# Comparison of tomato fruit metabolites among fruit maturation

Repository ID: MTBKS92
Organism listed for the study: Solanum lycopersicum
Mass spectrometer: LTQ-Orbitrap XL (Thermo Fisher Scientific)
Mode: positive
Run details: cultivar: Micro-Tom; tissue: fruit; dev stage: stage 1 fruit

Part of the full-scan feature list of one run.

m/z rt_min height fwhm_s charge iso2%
198.659 25.08 2.6e5 6 - -
577.999 25.08 2.6e5 7 - -
1049.562 25.08 2.5e5 10 2 -
325.095 25.08 2.4e5 7 - -
325.105 25.08 2.0e5 9 - -
1072.067 25.08 1.7e5 7 - -
1015.344 25.08 1.5e5 6 - -
1083.558 25.08 1.4e5 6 - -
526.330 25.10 3.2e5 15 - -
295.116 25.10 2.9e5 10 - -
416.332 25.10 2.3e5 5 - -
835.482 25.10 2.0e5 7 2 -
1049.539 25.10 1.3e5 6 - -
439.145 25.10 1.3e5 24 - -
204.087 25.10 9.5e4 16 - -
968.533 25.12 3.0e5 7 2 -
697.051 25.12 2.5e5 13 - -
457.127 25.12 2.2e5 21 - -
637.024 25.12 1.4e5 11 - -
325.129 25.12 1.1e5 11 - -
578.010 25.14 2.5e5 27 - -
1034.778 25.14 2.2e5 18 - -
1044.069 25.14 2.2e5 10 - -
1035.337 25.14 1.7e5 11 - -
577.942 25.14 1.4e5 21 - -
327.244 25.16 4.1e5 6 - -
664.828 25.16 3.2e5 9 2 -
691.710 25.16 3.1e5 15 - -
711.361 25.16 3.0e5 18 3 -
197.924 25.16 2.3e5 21 - -
1034.298 25.16 2.3e5 9 2 -
523.273 25.16 2.2e5 10 - -
526.828 25.16 2.2e5 15 - -
726.456 25.16 2.0e5 23 - -
198.678 25.16 1.7e5 11 - -
1042.322 25.16 1.7e5 17 - -
312.129 25.16 1.5e5 18 - -
370.722 25.16 1.4e5 21 - -
475.166 25.16 1.1e5 25 - -
547.349 25.16 1.1e5 17 - -
100.391 25.16 1.1e5 14 - -
198.683 25.16 9.3e4 7 - -
578.176 25.18 4.1e5 10 3 -
144.852 25.18 4.1e5 25 - -
578.162 25.18 3.8e5 10 3 -
436.741 25.18 3.7e5 9 2 -
189.749 25.18 3.7e5 20 - -
189.745 25.18 3.6e5 21 - -
527.268 25.18 3.5e5 17 2 -
189.753 25.18 3.4e5 16 - -
472.243 25.18 3.3e5 11 - -
189.757 25.18 3.2e5 24 - -
189.761 25.18 3.2e5 16 - -
559.756 25.18 3.1e5 14 2 -
189.728 25.18 2.9e5 25 - -
189.720 25.18 2.9e5 20 - -
578.129 25.18 2.9e5 13 - -
189.769 25.18 2.5e5 25 - -
189.708 25.18 2.3e5 23 - -
346.955 25.18 2.3e5 13 - -
189.704 25.18 2.3e5 23 - -
437.242 25.18 2.3e5 14 - -
578.048 25.18 2.2e5 10 - -
680.030 25.18 2.1e5 16 - -
189.773 25.18 2.1e5 19 - -
529.774 25.18 2.0e5 19 - -
1034.043 25.18 2.0e5 9 3 -
198.674 25.18 1.9e5 10 - -
189.700 25.18 1.9e5 21 - -
189.778 25.18 1.9e5 20 - -
313.113 25.18 1.9e5 14 - -
189.786 25.18 1.9e5 14 - -
189.691 25.18 1.8e5 16 - -
189.695 25.18 1.7e5 21 - -
577.981 25.18 1.7e5 19 - -
131.699 25.18 1.7e5 21 - -
451.748 25.18 1.6e5 18 - -
295.080 25.18 1.5e5 14 - -
1052.561 25.18 1.5e5 21 - -
1156.091 25.18 1.4e5 9 - -
1026.870 25.18 1.3e5 18 - -
578.757 25.18 1.3e5 19 - -
189.687 25.18 1.2e5 21 - -
258.890 25.20 4.2e5 20 - -
189.732 25.20 4.2e5 23 - -
539.762 25.20 4.2e5 19 - -
189.739 25.20 4.0e5 8 - -
578.066 25.20 3.9e5 13 2 -
189.741 25.20 3.9e5 19 - -
223.060 25.20 3.9e5 20 - -
271.081 25.20 3.8e5 23 - -
1035.683 25.20 3.6e5 14 - -
189.724 25.20 3.6e5 25 - -
197.920 25.20 3.1e5 15 - -
189.716 25.20 3.1e5 25 - -
913.303 25.20 3.0e5 15 - -
189.712 25.20 3.0e5 21 - -
578.195 25.20 3.0e5 21 3 -
578.120 25.20 2.8e5 10 - -
1034.852 25.20 2.7e5 9 - -
189.765 25.20 2.6e5 27 - -
578.155 25.20 2.6e5 17 3 -
698.024 25.20 2.6e5 9 3 -
1034.832 25.20 2.3e5 9 - -
581.648 25.20 2.2e5 23 - -
551.767 25.20 2.2e5 13 - -
679.833 25.20 2.1e5 10 - -
104.088 25.20 2.0e5 21 - -
307.102 25.20 1.9e5 29 - -
114.289 25.20 1.5e5 20 - -
579.525 25.20 1.5e5 15 - -
198.679 25.20 1.4e5 9 - -
198.581 25.20 1.4e5 10 - -
197.927 25.20 1.3e5 16 - -
489.170 25.20 1.3e5 24 - -
189.790 25.20 1.2e5 23 - -
528.019 25.20 1.2e5 11 - -
589.197 25.22 3.9e5 19 - -
577.994 25.22 3.2e5 19 3 -
277.092 25.22 3.2e5 20 - -
751.251 25.22 3.1e5 14 - -
598.807 25.22 3.1e5 14 2 -
115.285 25.22 2.9e5 21 - -
712.030 25.22 2.7e5 11 - -
1034.324 25.22 2.3e5 14 3 -
575.189 25.22 2.2e5 25 - -
578.031 25.22 2.1e5 13 - -
1034.276 25.22 1.9e5 10 - -
579.338 25.22 1.7e5 9 - -
1075.356 25.22 1.7e5 10 - -
457.133 25.22 1.7e5 9 - -
457.181 25.22 1.7e5 19 - -
905.512 25.22 1.6e5 33 - -
189.781 25.22 1.4e5 28 - -
217.071 25.22 1.3e5 27 - -
189.360 25.22 1.2e5 12 - -
260.085 25.25 3.9e5 18 - -
578.287 25.25 3.7e5 16 1 -
578.041 25.25 3.7e5 8 - -
527.518 25.25 3.7e5 10 - -
578.082 25.25 3.7e5 13 2 -
579.456 25.25 3.7e5 10 - -
539.301 25.25 3.6e5 24 2 -
131.574 25.25 3.4e5 20 - -
416.366 25.25 3.3e5 19 - -
526.323 25.25 3.2e5 17 - -
578.148 25.25 3.2e5 21 - -
578.057 25.25 3.0e5 14 - -
578.273 25.25 3.0e5 26 3 -
577.892 25.25 2.6e5 18 - -
577.917 25.25 2.5e5 16 3 -
577.907 25.25 2.5e5 15 - -
1043.066 25.25 2.4e5 18 2 -
259.076 25.25 2.3e5 17 - -
417.339 25.25 2.2e5 14 - -
146.053 25.25 2.2e5 20 - -
416.381 25.25 2.1e5 16 - -
657.989 25.25 2.1e5 18 - -
1155.585 25.25 1.5e5 10 - -
325.098 25.25 1.5e5 18 - -
295.110 25.27 3.8e5 27 - -
295.091 25.27 3.3e5 5 - -
708.010 25.27 3.1e5 8 - -
358.506 25.27 3.0e5 29 - -
457.169 25.27 2.1e5 26 - -
526.833 25.27 1.9e5 8 - -
352.846 25.27 1.7e5 23 - -
578.097 25.29 4.1e5 13 - -
189.737 25.29 3.9e5 21 - -
545.241 25.29 2.8e5 20 - -
578.022 25.29 2.6e5 14 - -
416.326 25.29 2.4e5 19 - -
578.169 25.29 2.4e5 18 - -
295.115 25.29 2.3e5 22 - -
457.135 25.29 2.2e5 4 - -
580.021 25.29 1.7e5 19 - -
1035.001 25.29 1.6e5 9 - -
526.351 25.29 1.4e5 6 - -
325.093 25.29 1.3e5 8 - -
327.121 25.29 1.0e5 11 - -
416.392 25.29 8.7e4 6 - -
578.521 25.31 3.7e5 19 - -
578.139 25.31 3.6e5 14 3 -
578.211 25.31 2.5e5 9 3 -
578.692 25.31 2.2e5 16 - -
241.063 25.31 2.2e5 10 - -
900.496 25.31 2.1e5 14 - -
1034.382 25.31 2.0e5 5 - -
552.762 25.31 2.0e5 20 - -
529.759 25.31 2.0e5 5 - -
748.302 25.31 1.4e5 5 - -
198.683 25.31 9.2e4 13 - -
794.662 25.31 8.6e4 7 - -
578.253 25.33 1.9e5 15 - -
198.659 25.33 1.7e5 7 - -
109.028 25.33 7.5e4 10 - -
457.165 25.35 4.2e5 21 - -
1058.547 25.35 3.0e5 11 - -
1034.456 25.35 2.9e5 5 1 -
578.221 25.35 2.8e5 10 - -
415.321 25.35 2.2e5 6 - -
458.146 25.35 2.1e5 20 - -
578.198 25.35 2.0e5 9 3 -
577.895 25.35 1.7e5 17 - -
901.482 25.35 1.7e5 10 - -
325.106 25.35 1.6e5 18 - -
1099.576 25.35 1.4e5 5 - -
355.716 25.35 9.7e4 7 - -
456.958 25.35 9.3e4 10 - -
578.301 25.37 2.0e5 16 - -
1035.662 25.37 1.8e5 6 - -
993.538 25.37 8.4e4 8 - -
118.675 25.39 2.8e5 20 - -
118.619 25.39 2.4e5 18 - -
1035.628 25.39 1.8e5 10 - -
118.730 25.39 1.6e5 10 - -
117.729 25.39 8.5e4 16 - -
327.222 25.41 3.1e5 8 - -
978.030 25.41 1.9e5 18 2 -
724.681 25.41 1.2e5 16 - -
577.872 25.41 1.2e5 13 - -
325.098 25.41 7.8e4 6 - -
198.583 25.41 5.5e4 11 - -
1034.488 25.43 2.7e5 13 - -
577.886 25.43 2.0e5 9 - -
1092.575 25.43 2.0e5 12 - -
577.796 25.43 1.6e5 15 - -
266.388 25.43 1.5e5 12 - -
577.846 25.43 1.4e5 6 - -
1083.065 25.43 1.3e5 17 - -
1093.075 25.43 1.2e5 13 - -
417.336 25.43 1.2e5 17 - -
577.970 25.43 9.7e4 10 - -
117.673 25.43 8.4e4 16 - -
189.793 25.43 4.7e4 9 - -
327.215 25.45 2.6e5 10 - -
1058.566 25.45 2.3e5 8 - -
578.619 25.45 9.4e4 6 - -
903.468 25.45 8.4e4 14 - -
116.728 25.45 8.4e4 13 - -
198.749 25.45 5.8e4 18 - -
119.452 25.45 5.5e4 9 - -
118.618 25.47 3.9e5 12 - -
578.348 25.47 3.5e5 8 - -
969.023 25.47 2.3e5 11 2 -
577.940 25.47 1.0e5 9 - -
577.772 25.47 9.4e4 15 - -
1092.506 25.47 9.3e4 15 - -
266.639 25.47 7.9e4 13 - -
1065.587 25.49 4.1e5 8 1 -
388.175 25.49 1.5e5 18 - -
1035.666 25.49 1.1e5 12 - -
1065.430 25.49 1.1e5 7 - -
993.035 25.49 9.6e4 12 - -
1034.614 25.51 3.7e5 8 - -
526.315 25.51 2.2e5 8 - -
1065.613 25.51 2.2e5 8 - -
577.836 25.51 1.9e5 16 - -
541.791 25.51 1.5e5 42 - -
1076.567 25.51 1.3e5 13 - -
130.050 25.51 1.2e5 18 - -
197.927 25.51 1.1e5 11 - -
289.694 25.51 5.2e4 7 - -
578.448 25.53 3.9e5 10 - -
1083.580 25.53 2.6e5 18 1 46
1076.068 25.53 2.4e5 18 - -
1092.071 25.53 2.2e5 12 - -
577.709 25.53 1.9e5 4 - -
577.853 25.53 9.3e4 16 - -
527.282 25.53 9.2e4 7 - -
577.682 25.53 9.0e4 16 - -
577.738 25.53 7.9e4 18 - -
526.235 25.53 5.5e4 13 - -
327.243 25.55 1.8e5 6 - -
198.670 25.55 1.6e5 9 - -
577.644 25.55 1.2e5 8 1 -
189.745 25.55 1.1e5 14 - -
1093.579 25.55 1.0e5 5 - -
545.256 25.55 9.9e4 25 - -
577.726 25.55 9.9e4 8 - -
577.503 25.55 9.7e4 6 - -
1078.029 25.55 9.6e4 13 - -
197.929 25.55 9.5e4 16 - -
577.694 25.55 7.8e4 11 - -
568.259 25.55 7.1e4 25 - -
358.840 25.55 6.2e4 11 - -
439.145 25.55 4.9e4 11 - -
555.260 25.57 1.8e5 26 2 -
526.262 25.57 1.3e5 11 - -
118.731 25.57 1.2e5 15 - -
1084.071 25.57 9.9e4 18 2 -
254.102 25.57 8.6e4 11 - -
744.451 25.57 8.5e4 13 - -
711.361 25.57 7.2e4 11 - -
122.399 25.57 6.7e4 40 - -
1093.008 25.57 6.5e4 7 - -
567.743 25.57 6.1e4 17 - -
708.010 25.57 5.5e4 8 - -
451.748 25.59 7.2e4 6 2 -
526.244 25.59 5.9e4 12 - -
578.017 25.59 4.3e4 19 - -
539.762 25.61 2.5e5 14 1 -
457.144 25.61 1.5e5 11 - -
122.288 25.61 1.3e5 41 - -
1078.530 25.61 6.2e4 13 - -
236.092 25.61 5.5e4 28 - -
567.265 25.61 5.3e4 16 - -
560.237 25.63 1.8e5 34 1 -
327.247 25.63 1.4e5 8 - -
1035.514 25.63 1.4e5 8 - -
578.047 25.63 9.1e4 7 - -
577.990 25.63 9.1e4 12 - -
577.977 25.63 7.8e4 6 - -
578.028 25.63 6.9e4 7 - -
552.762 25.65 1.1e5 12 - -
1034.469 25.65 1.1e5 10 - -
1103.594 25.65 1.0e5 36 - -
542.292 25.65 9.3e4 34 - -
578.477 25.67 1.3e5 11 - -
578.082 25.67 9.4e4 7 - -
613.302 25.67 9.2e4 12 2 -
561.758 25.67 8.7e4 24 - -
578.038 25.67 6.8e4 12 - -
530.261 25.67 5.4e4 7 - -
526.205 25.67 4.6e4 8 - -
526.340 25.67 4.5e4 8 - -
1086.517 25.67 4.1e4 10 - -
363.830 25.69 9.1e4 18 - -
578.302 25.69 7.6e4 11 - -
569.243 25.69 6.3e4 15 - -
551.768 25.69 6.3e4 12 - -
711.696 25.69 5.9e4 10 - -
526.226 25.69 5.4e4 10 - -
241.063 25.69 5.3e4 17 - -
493.301 25.69 3.8e4 10 - -
559.756 25.71 1.9e5 15 2 -
540.264 25.71 1.2e5 18 - -
560.739 25.71 1.0e5 31 - -
1064.058 25.71 7.2e4 13 2 -
577.892 25.71 6.3e4 12 - -
204.087 25.71 6.2e4 11 - -
466.258 25.71 4.9e4 10 - -
529.759 25.73 7.0e4 19 - -
1096.571 25.73 5.7e4 13 2 -
577.942 25.73 4.2e4 7 - -
474.358 25.75 3.2e5 13 1 -
559.733 25.75 1.7e5 17 - -
364.162 25.75 4.3e4 11 - -
798.463 25.77 7.9e4 11 - -
103.095 25.77 5.4e4 15 - -
578.255 25.77 4.4e4 7 - -
578.223 25.77 4.0e4 10 - -
126.055 25.79 4.3e4 264 - -
578.186 25.79 4.1e4 6 - -
212.092 25.81 1.6e5 339 1 -
414.337 25.81 8.9e4 15 1 -
901.479 25.83 1.2e5 11 1 -
541.299 25.83 7.9e4 23 - -
525.286 25.86 3.1e5 12 2 -
230.175 25.86 7.1e4 14 - -
1047.537 25.88 6.5e4 11 1 -
235.184 25.88 4.3e4 8 - -
1070.575 25.90 1.7e5 11 1 18
212.164 25.90 4.3e4 12 - -
1085.579 25.94 6.6e4 11 2 -
584.299 25.97 5.9e4 12 - -
141.091 25.97 4.6e4 148 - -
711.432 25.99 4.5e4 11 - -
169.086 26.09 7.7e4 1174 - -
1120.729 26.09 5.3e4 131 - -
183.102 26.09 5.0e4 1379 - -
327.254 26.09 4.5e4 11 - -
698.281 26.09 3.8e4 17 - -
198.672 26.11 4.6e4 21 - -
229.071 26.13 7.3e4 13 - -
1053.066 26.13 4.1e4 7 2 -
421.748 26.16 3.9e5 11 2 -
502.775 26.16 2.7e5 13 2 -
111.616 26.16 2.0e5 13 - -
427.145 26.16 1.9e5 13 1 -
909.362 26.16 1.4e5 10 2 -
842.490 26.16 1.2e5 13 1 -
111.728 26.16 9.8e4 11 - -
589.197 26.16 8.3e4 11 1 -
265.092 26.16 6.0e4 11 - -
513.766 26.16 4.9e4 13 2 -
578.388 26.16 4.6e4 14 - -
525.304 26.16 4.3e4 13 2 -
235.176 26.16 4.0e4 59 - -
1049.553 26.18 2.7e5 19 1 20
909.111 26.18 8.8e4 10 2 -
606.302 26.18 5.0e4 14 1 -
533.302 26.18 4.3e4 16 2 -
592.421 26.20 6.0e4 11 1 -
1048.569 26.20 5.2e4 15 - -
100.389 26.23 2.0e5 10 - -
938.532 26.23 1.7e5 10 1 13
100.500 26.23 9.8e4 10 - -
1019.560 26.23 9.6e4 10 2 -
237.087 26.23 4.0e4 238 - -
